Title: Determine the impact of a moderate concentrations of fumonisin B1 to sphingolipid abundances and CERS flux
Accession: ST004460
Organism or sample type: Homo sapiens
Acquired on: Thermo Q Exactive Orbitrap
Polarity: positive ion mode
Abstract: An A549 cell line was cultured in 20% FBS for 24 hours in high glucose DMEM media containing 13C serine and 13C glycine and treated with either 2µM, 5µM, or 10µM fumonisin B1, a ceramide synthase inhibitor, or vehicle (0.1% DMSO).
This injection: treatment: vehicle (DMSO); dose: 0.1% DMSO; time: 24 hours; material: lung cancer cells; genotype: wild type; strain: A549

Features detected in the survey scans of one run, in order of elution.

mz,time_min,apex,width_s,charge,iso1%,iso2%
747.611,13.68,1.6e5,4,-,-,-
865.706,13.69,1.2e6,8,1,43,-
541.507,13.69,1.1e6,9,-,-,-
1423.380,13.69,5.6e5,5,1,86,43
829.688,13.69,3.7e5,9,-,-,-
840.646,13.69,2.9e5,8,-,-,-
1302.241,13.69,2.3e5,4,1,80,-
789.689,13.69,1.9e5,10,-,-,-
811.605,13.69,1.7e5,4,-,-,-
1332.322,13.69,1.6e6,4,1,80,34
818.666,13.69,1.2e6,8,1,60,18
693.629,13.69,9.1e5,6,1,45,-
1310.340,13.69,7.9e5,4,1,100,37
864.703,13.69,6.5e5,9,-,-,-
1500.412,13.69,6.3e5,12,-,-,-
1502.419,13.69,5.9e5,7,1,45,-
607.652,13.69,3.8e5,5,-,-,-
1028.866,13.69,2.6e5,36,1,77,-
1492.349,13.69,2.5e5,5,1,101,97
1512.425,13.69,2.1e5,5,1,98,-
1331.316,13.69,2.1e5,5,-,-,-
944.711,13.69,2.0e5,16,-,-,-
618.646,13.70,1.8e5,6,-,-,-
676.649,13.71,9.9e5,6,-,-,-
1326.283,13.71,4.0e5,4,-,-,-
612.609,13.71,2.5e5,5,-,-,-
1304.298,13.71,1.9e5,3,1,118,97
613.612,13.71,1.9e5,5,-,-,-
752.560,13.71,1.8e5,16,-,-,-
1327.285,13.72,5.3e5,4,1,76,28
1325.278,13.72,2.7e5,4,-,-,-
906.696,13.72,2.7e5,8,1,68,-
894.746,13.72,1.7e5,16,-,-,-
615.619,13.72,1.7e5,5,-,-,-
1498.413,13.73,3.1e5,14,-,-,-
688.592,13.73,1.6e5,7,-,-,-
1274.195,13.74,3.8e5,4,1,86,34
846.673,13.74,2.3e5,12,-,-,-
810.638,13.74,2.3e5,11,1,65,-
662.617,13.74,2.3e5,15,-,-,-
670.611,13.75,1.7e6,6,1,63,-
804.640,13.75,1.5e6,14,1,41,13
824.615,13.75,3.2e5,8,1,73,-
847.677,13.75,2.3e5,10,1,41,-
679.432,13.75,2.1e5,5,1,46,-
597.546,13.75,1.9e5,4,-,-,-
802.633,13.76,1.3e6,8,1,65,-
313.274,13.76,8.5e5,7,1,27,-
341.305,13.76,1.6e6,5,1,21,-
537.572,13.76,7.0e5,6,1,43,-
635.502,13.76,3.6e5,5,1,47,-
740.619,13.76,2.3e5,6,1,58,-
1216.069,13.76,1.7e5,3,-,-,-
661.614,13.77,4.6e5,15,-,-,-
1024.834,13.77,4.5e5,17,1,72,-
836.771,13.78,1.5e6,22,-,-,-
619.616,13.78,1.1e6,10,1,51,-
852.685,13.79,1.5e6,8,1,45,12
718.651,13.79,1.1e6,17,1,56,18
893.743,13.79,3.6e5,28,-,-,-
838.777,13.79,2.4e5,25,-,-,-
598.578,13.79,2.0e5,16,1,41,-
874.668,13.79,1.9e5,10,-,-,-
867.666,13.80,4.7e5,12,1,17,-
581.552,13.80,3.7e5,7,1,53,-
470.436,13.80,2.1e5,4,-,-,-
624.572,13.81,8.8e5,9,1,46,10
563.540,13.81,5.0e5,8,1,43,-
572.562,13.81,2.1e5,5,1,38,-
723.606,13.82,3.5e5,15,-,-,-
1362.946,13.82,3.3e5,8,1,91,41
1367.901,13.82,1.8e5,6,1,81,-
866.662,13.82,9.2e5,13,-,-,-
690.604,13.82,2.1e5,12,1,47,-
832.662,13.82,1.7e5,8,-,-,-
687.629,13.83,2.7e5,8,1,50,-
1516.423,13.83,2.5e5,5,1,149,-
847.691,13.83,1.7e5,11,-,-,-
828.649,13.84,1.2e6,9,1,63,107
892.740,13.84,5.4e5,30,-,-,-
850.631,13.84,3.0e5,8,1,64,83
724.609,13.84,1.9e5,18,-,-,-
606.620,13.84,1.7e5,6,-,-,-
837.775,13.85,8.6e5,23,-,-,-
854.809,13.85,8.0e5,19,1,26,-
636.630,13.85,1.8e5,5,1,44,-
669.544,13.85,1.7e5,6,-,-,-
822.675,13.86,1.2e6,8,1,57,-
880.746,13.86,4.2e5,23,-,-,-
989.932,13.87,3.4e5,66,-,-,-
848.697,13.87,2.0e5,6,1,59,-
960.897,13.88,8.2e5,59,1,72,32
857.758,13.88,6.1e5,19,1,57,18
828.720,13.88,2.8e5,5,-,-,-
367.321,13.88,2.6e5,6,-,-,-
773.701,13.88,2.6e5,20,1,39,-
850.702,13.88,2.3e5,5,-,-,-
947.288,13.88,1.7e5,2,1,62,63
879.742,13.89,6.1e5,55,-,-,-
910.788,13.89,3.4e5,17,1,69,-
826.621,13.89,3.1e5,14,-,-,-
826.715,13.89,2.3e5,6,1,61,-
877.797,13.89,2.1e5,48,-,-,-
824.682,13.90,1.9e5,8,-,-,-
1006.882,13.91,2.9e5,35,-,-,-
624.630,13.91,2.5e5,6,1,61,-
892.678,13.92,1.6e6,9,1,46,-
339.290,13.92,6.4e5,6,1,25,-
772.698,13.92,3.9e5,20,-,-,-
661.518,13.92,3.4e5,6,1,43,-
626.637,13.92,2.9e5,5,1,38,-
656.635,13.92,2.6e5,5,1,47,96
674.646,13.92,2.5e5,6,1,47,-
623.562,13.92,2.1e5,6,-,-,-
522.562,13.94,3.1e5,5,1,40,-
937.806,13.94,2.5e5,25,-,-,-
632.636,13.95,2.1e5,4,1,65,-
841.705,13.96,4.1e5,6,1,42,-
874.632,13.96,1.9e5,6,1,74,-
854.656,13.97,1.7e6,6,1,42,11
852.650,13.97,8.7e5,6,1,72,-
876.637,13.97,3.8e5,6,1,48,-
711.630,13.97,2.3e5,6,1,41,-
942.756,13.99,4.2e5,13,1,69,-
910.823,13.99,1.8e5,32,-,-,-
690.629,14.00,2.0e6,6,1,39,10
666.640,14.00,1.5e6,5,1,60,-
944.712,14.00,4.5e5,7,1,47,-
1394.921,14.00,1.9e5,8,1,67,-
633.629,14.01,2.9e5,6,-,-,-
706.603,14.01,1.8e5,5,-,-,-
688.622,14.02,1.3e6,5,1,61,-
856.725,14.02,8.0e5,6,1,62,88
652.654,14.02,4.0e5,6,1,47,-
918.695,14.02,3.3e5,21,1,71,-
1388.962,14.03,5.4e5,7,1,84,50
1393.917,14.03,2.9e5,7,-,-,-
845.740,14.03,2.0e5,9,1,36,-
780.782,14.03,1.8e5,9,1,49,-
878.704,14.03,6.1e5,14,1,71,89
838.714,14.03,4.7e5,6,1,47,94
851.699,14.03,4.2e5,9,1,51,96
861.734,14.03,2.1e5,9,1,42,-
1371.937,14.03,1.6e5,5,1,80,-
620.626,14.04,8.5e5,5,1,40,-
660.617,14.04,5.5e5,9,-,-,-
638.637,14.04,5.4e5,5,1,39,-
658.612,14.04,4.2e5,6,1,43,-
878.666,14.04,3.9e5,6,1,60,100
1007.885,14.04,2.4e5,46,-,-,-
894.697,14.05,1.1e6,8,1,59,-
618.619,14.05,8.8e5,6,1,57,-
666.604,14.05,8.1e5,8,1,45,-
998.819,14.05,5.6e5,20,1,84,30
636.630,14.05,5.3e5,6,1,55,-
916.678,14.05,1.7e5,8,1,54,-
631.567,14.06,5.0e5,8,1,50,-
671.559,14.07,4.6e5,8,1,40,-
716.620,14.09,2.4e5,9,-,-,-
929.759,14.10,9.9e5,24,-,-,-
885.790,14.10,1.9e5,27,-,-,-
664.652,14.11,2.7e5,6,1,47,-
646.642,14.12,3.8e5,5,1,43,-
686.634,14.12,2.2e5,5,1,32,-
662.645,14.12,1.9e5,6,1,50,-
645.639,14.12,1.6e5,6,-,-,-
926.810,14.13,1.5e6,25,1,25,-
942.694,14.13,3.4e5,9,1,69,-
637.624,14.13,2.8e5,5,1,34,-
880.834,14.14,1.1e6,30,1,63,22
930.762,14.14,7.1e5,23,1,33,7
945.734,14.14,2.4e5,21,-,-,-
644.635,14.14,2.3e5,5,-,-,-
816.650,14.14,1.6e5,9,-,-,-
846.294,14.15,5.0e5,5,1,82,56
818.656,14.16,2.1e5,9,1,44,-
783.758,14.17,2.1e5,7,-,-,-
786.638,14.17,4.8e5,9,1,56,-
778.802,14.17,2.6e5,7,1,44,-
858.696,14.21,5.2e5,16,1,61,20
680.634,14.23,2.0e6,15,1,47,11
1419.933,14.23,2.7e5,7,1,80,41
1397.951,14.23,1.7e5,6,1,96,-
1414.978,14.23,5.1e5,7,1,88,39
946.731,14.23,2.7e5,19,1,67,-
986.819,14.23,1.7e5,18,-,-,-
842.738,14.28,3.6e5,5,1,48,-
828.686,14.28,3.3e5,12,-,-,-
864.719,14.29,3.3e5,6,1,48,-
804.685,14.29,3.2e5,10,1,62,-
840.730,14.29,3.0e5,6,1,58,-
862.712,14.29,2.2e5,6,1,61,-
812.654,14.30,2.0e5,9,-,-,-
1326.281,14.30,5.2e5,14,1,103,62
992.772,14.30,1.9e5,13,-,-,-
1026.796,14.30,1.6e5,12,2,138,-
1331.236,14.32,2.4e5,14,1,107,66
1028.294,14.32,2.0e5,10,2,65,-
829.689,14.32,1.8e5,11,-,-,-
1364.962,14.33,5.0e5,7,1,84,40
1369.917,14.34,2.3e5,7,1,97,-
854.701,14.35,2.4e5,13,1,62,-
1590.443,14.35,1.8e5,5,1,156,-
712.682,14.35,1.7e5,7,1,67,-
884.712,14.36,7.4e5,11,1,57,-
675.597,14.36,6.3e5,18,-,-,-
899.790,14.37,5.2e5,19,-,-,-
1324.192,14.37,4.5e5,13,1,104,52
689.564,14.37,3.6e5,20,-,-,-
1319.237,14.37,1.2e6,14,1,101,55
897.633,14.37,1.7e5,5,1,67,-
670.642,14.39,8.3e5,20,1,17,-
690.567,14.41,2.0e5,18,-,-,-
903.822,14.43,2.4e5,25,-,-,-
830.701,14.44,8.4e5,10,1,57,17
968.771,14.44,4.5e5,14,-,-,-
919.759,14.44,2.6e5,34,-,-,-
664.651,14.44,2.4e5,6,1,41,-
1322.246,14.44,2.3e5,12,-,-,-
662.645,14.44,1.8e5,6,1,64,-
1440.992,14.45,3.6e5,7,1,83,-
556.530,14.45,2.2e5,6,1,37,-
922.727,14.46,3.9e5,12,1,70,35
916.834,14.47,3.1e5,62,-,-,-
1374.954,14.48,6.6e5,8,-,-,-
1325.235,14.48,4.8e5,6,1,77,44
865.714,14.48,3.8e5,9,-,-,-
1323.228,14.48,2.4e5,5,1,94,-
689.604,14.48,1.8e5,7,-,-,-
843.732,14.49,1.9e6,9,1,72,109
614.624,14.49,4.3e5,6,-,-,-
867.721,14.49,3.9e5,9,1,33,-
690.608,14.49,3.9e5,6,1,51,-
615.627,14.49,2.9e5,6,-,-,-
943.759,14.49,1.9e5,14,1,39,-
928.834,14.50,1.3e6,38,1,64,25
1395.932,14.50,1.2e6,9,1,87,40
616.630,14.50,7.1e5,6,1,44,-
1417.914,14.50,4.8e5,7,1,71,46
985.275,14.50,3.9e5,6,1,45,-
1324.273,14.50,3.7e5,4,1,92,-
917.837,14.50,2.3e5,69,-,-,-
1439.896,14.50,2.0e5,8,-,-,-
1303.253,14.50,1.7e5,6,-,-,-
1373.950,14.51,8.4e5,7,-,-,-
974.818,14.51,8.0e5,83,1,76,-
656.583,14.51,6.4e5,7,1,42,-
969.775,14.51,3.3e5,13,-,-,-
866.718,14.51,3.2e5,9,-,-,-
1375.957,14.51,3.0e5,7,1,45,-
933.790,14.51,2.5e5,36,-,-,-
688.601,14.51,2.3e5,7,-,-,-
979.853,14.51,8.6e5,31,-,-,-
806.724,14.51,2.0e5,20,1,53,-
856.716,14.52,3.0e5,11,1,62,-
942.756,14.52,2.6e5,20,-,-,-
1440.900,14.52,1.6e5,8,1,66,-
517.447,14.53,1.6e5,107,-,-,-
800.690,14.54,1.9e5,9,-,-,-
983.805,14.54,1.8e5,22,-,-,-
846.696,14.55,2.0e6,10,1,55,17
565.556,14.55,7.7e5,6,1,38,10
605.549,14.55,7.1e5,6,1,37,-
583.566,14.55,6.5e5,6,1,42,-
676.660,14.55,4.8e5,5,1,61,-
706.744,14.55,3.9e5,7,1,47,-
918.756,14.55,3.5e5,37,-,-,-
313.274,14.55,2.2e5,7,-,-,-
600.593,14.55,1.8e5,6,-,-,-
978.850,14.56,1.3e6,33,-,-,-
700.650,14.56,7.4e5,6,1,36,-
659.654,14.56,4.5e5,5,-,-,-
689.645,14.56,4.4e5,8,-,-,-
689.718,14.56,4.1e5,7,1,47,-
699.649,14.56,3.3e5,8,-,-,-
698.643,14.56,3.0e5,6,-,-,-
913.805,14.56,2.3e5,29,-,-,-
997.627,14.56,2.3e5,5,1,56,-
773.664,14.56,2.1e5,10,-,-,-
523.473,14.56,1.7e5,9,-,-,-
660.657,14.57,1.2e6,6,1,44,-
678.667,14.57,8.8e5,6,1,49,11
658.650,14.57,5.6e5,7,-,-,-
868.678,14.57,3.0e5,10,1,58,-
830.665,14.58,1.3e6,7,1,63,-
768.708,14.58,1.1e6,11,1,52,15
854.653,14.58,5.3e5,8,1,51,-
852.646,14.58,2.7e5,8,1,79,-
876.635,14.58,2.0e5,7,1,50,-
690.648,14.58,1.9e5,9,-,-,-
862.787,14.63,1.6e6,34,1,65,-
587.586,14.63,4.4e5,5,1,36,-
859.690,14.63,2.4e5,8,1,29,-
607.567,14.64,1.6e6,6,1,43,11
642.604,14.64,1.1e6,6,1,48,9
647.559,14.64,9.3e5,6,1,44,13
856.680,14.64,5.8e5,7,1,58,94
867.744,14.64,2.4e5,19,-,-,-
341.305,14.65,3.7e5,6,1,24,-
938.809,14.67,1.7e5,20,-,-,-
878.662,14.67,1.6e5,8,-,-,-
1378.977,14.69,1.8e5,8,-,-,-
1446.948,14.69,1.8e5,9,1,43,-
864.793,14.70,3.0e5,34,-,-,-
1437.921,14.71,1.7e5,8,-,-,-
936.803,14.71,6.5e5,25,1,77,-
1421.948,14.72,1.7e6,8,1,86,37
1399.966,14.72,9.6e5,8,1,77,33
1443.930,14.72,5.1e5,9,1,89,52
912.803,14.72,4.1e5,34,-,-,-
894.693,14.73,8.5e5,16,1,54,-
889.751,14.73,3.1e5,15,-,-,-
897.828,14.73,1.8e5,14,-,-,-
634.652,14.74,6.7e5,5,1,42,-
1465.911,14.75,2.1e5,8,1,111,-
818.726,14.76,2.2e5,15,-,-,-
892.740,14.76,1.9e5,12,1,60,-
873.776,14.78,1.4e6,17,-,-,-
870.828,14.78,6.7e5,15,-,-,-
888.747,14.78,5.0e5,15,-,-,-
866.813,14.79,6.7e5,15,-,-,-
556.535,14.79,4.3e5,15,1,39,-
920.709,14.80,8.5e5,11,1,60,15
594.551,14.81,1.2e6,16,1,36,-
654.667,14.82,1.1e6,6,1,41,10
652.662,14.82,3.4e5,7,-,-,-
653.665,14.82,3.3e5,6,-,-,-
633.582,14.84,3.8e5,9,1,54,-
882.687,14.84,3.0e5,8,1,55,-
946.727,14.84,2.8e5,10,1,76,-
676.649,14.84,2.6e5,6,1,66,-
880.681,14.84,2.3e5,6,1,56,-
668.619,14.85,5.0e5,9,1,50,-
673.575,14.85,3.4e5,10,1,49,-
696.688,14.85,1.7e5,7,1,52,-
357.147,14.85,1.9e5,34,-,-,-
1388.970,14.86,1.7e5,8,-,-,-
1409.948,14.87,3.1e5,9,1,74,39
1404.993,14.88,5.8e5,9,1,91,-
920.313,14.88,4.1e5,6,1,90,73
1387.966,14.89,2.0e5,7,-,-,-
829.802,14.90,2.2e5,18,-,-,-
1001.838,14.91,4.5e5,21,1,44,-
678.667,14.91,2.5e5,7,1,47,-
1026.841,14.91,2.0e5,22,-,-,-
676.662,14.91,1.6e5,5,1,66,-
885.674,14.92,1.1e6,12,1,62,-
1467.008,14.92,2.5e5,9,-,-,-
976.825,14.92,2.3e5,32,-,-,-
1664.461,14.92,1.6e5,5,1,147,-
863.692,14.92,1.5e6,12,1,60,23
956.866,14.92,3.8e5,87,1,75,-
901.648,14.92,1.9e5,9,-,-,-
1446.018,14.94,2.9e5,9,1,29,-
1468.011,14.94,2.1e5,10,-,-,-
1450.975,14.94,1.8e5,8,-,-,-
1447.964,14.95,1.0e6,10,1,88,-
1425.982,14.95,5.7e5,9,-,-,-
1469.946,14.95,3.6e5,9,1,98,58
648.657,14.96,7.1e5,7,1,51,13
1000.834,14.96,6.0e5,24,-,-,-
666.667,14.96,5.2e5,6,1,41,-
688.649,14.96,3.5e5,6,-,-,-
664.661,14.96,3.0e5,6,-,-,-
1491.927,14.96,1.7e5,9,1,106,-
1024.834,14.97,5.9e5,19,-,-,-
944.709,14.97,2.4e5,9,-,-,-
887.680,14.97,2.1e5,12,1,48,-
1035.916,14.97,1.8e5,32,-,-,-
1054.881,14.97,1.7e5,23,-,-,-
699.590,14.97,1.7e5,9,-,-,-
1004.865,14.98,5.0e5,63,-,-,-
646.650,14.98,5.0e5,6,1,63,-
1426.986,14.98,4.9e5,9,1,59,28
686.642,14.98,2.5e5,6,1,69,-
665.664,14.98,2.3e5,6,-,-,-
922.727,14.99,1.6e6,9,1,58,20
659.597,14.99,1.8e5,9,1,61,-
880.824,14.99,1.7e6,32,-,-,-
1025.838,14.99,4.3e5,24,-,-,-
694.635,14.99,3.5e5,8,1,42,-
688.603,15.01,8.8e5,12,1,53,15
883.773,15.03,1.5e6,29,1,60,-
551.504,15.03,7.6e5,18,-,-,-
693.558,15.03,3.5e5,13,1,59,-
1005.869,15.03,3.4e5,71,-,-,-
860.711,15.04,3.1e5,12,-,-,-
925.746,15.04,1.6e5,24,-,-,-
580.539,15.05,1.6e5,24,-,-,-
846.685,15.05,1.5e5,8,-,-,-
948.743,15.06,3.6e5,13,1,59,-
552.507,15.07,3.0e5,17,1,23,-
661.590,15.07,2.1e5,17,1,54,-
881.828,15.08,4.2e5,30,-,-,-
579.535,15.08,3.8e5,25,-,-,-
1034.912,15.08,2.7e5,41,-,-,-
845.701,15.08,2.1e5,15,-,-,-
861.715,15.08,1.6e5,13,1,28,-
656.634,15.08,1.5e5,18,-,-,-
829.726,15.09,9.5e5,16,1,60,20
